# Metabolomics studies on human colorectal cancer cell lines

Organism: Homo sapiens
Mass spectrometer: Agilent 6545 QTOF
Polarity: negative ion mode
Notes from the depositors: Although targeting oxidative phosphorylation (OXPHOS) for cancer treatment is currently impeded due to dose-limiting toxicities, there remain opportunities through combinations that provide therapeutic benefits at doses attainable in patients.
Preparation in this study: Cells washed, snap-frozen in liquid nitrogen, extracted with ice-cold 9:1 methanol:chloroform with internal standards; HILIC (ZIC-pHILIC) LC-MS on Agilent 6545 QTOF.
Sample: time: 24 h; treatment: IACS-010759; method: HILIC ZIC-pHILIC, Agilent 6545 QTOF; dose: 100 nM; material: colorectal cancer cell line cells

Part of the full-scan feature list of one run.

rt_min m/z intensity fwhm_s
22.27 283.264 2.6e3 99
22.27 444.996 2.2e3 21
22.28 238.978 3.5e3 52
22.28 139.001 3.5e3 12
22.32 231.005 2.7e3 81
22.35 156.960 5.8e3 5
22.36 353.079 4.2e3 95
22.36 238.997 2.2e3 12
22.37 120.053 5.1e3 11
22.37 435.106 2.3e3 5
22.39 96.989 5.0e3 4
22.39 603.987 2.5e3 6
22.41 115.934 3.0e3 122
22.42 138.985 7.7e3 72
22.42 137.987 2.6e3 164
22.43 257.929 2.2e3 9
22.45 210.990 3.2e3 71
22.45 430.973 2.2e3 82
22.46 417.096 9.7e3 29
22.46 288.969 6.3e3 141
22.48 293.175 2.6e3 151
22.48 494.993 2.5e3 18
22.49 416.088 4.3e3 135
22.49 139.000 3.7e3 15
22.51 352.098 7.5e3 16
22.53 444.996 2.3e3 41
22.54 78.978 3.0e3 13
22.55 258.940 4.4e3 102
22.55 189.030 2.7e3 10
22.55 325.184 2.2e3 95
22.60 257.924 2.5e3 14
22.61 287.953 3.8e3 110
22.62 144.045 4.0e3 119
22.63 310.876 2.9e3 62
22.63 281.003 2.6e3 34
22.64 394.998 2.8e3 85
22.66 170.997 2.9e3 89
22.66 325.187 2.3e3 5
22.67 311.168 2.7e3 101
22.68 155.962 7.3e3 164
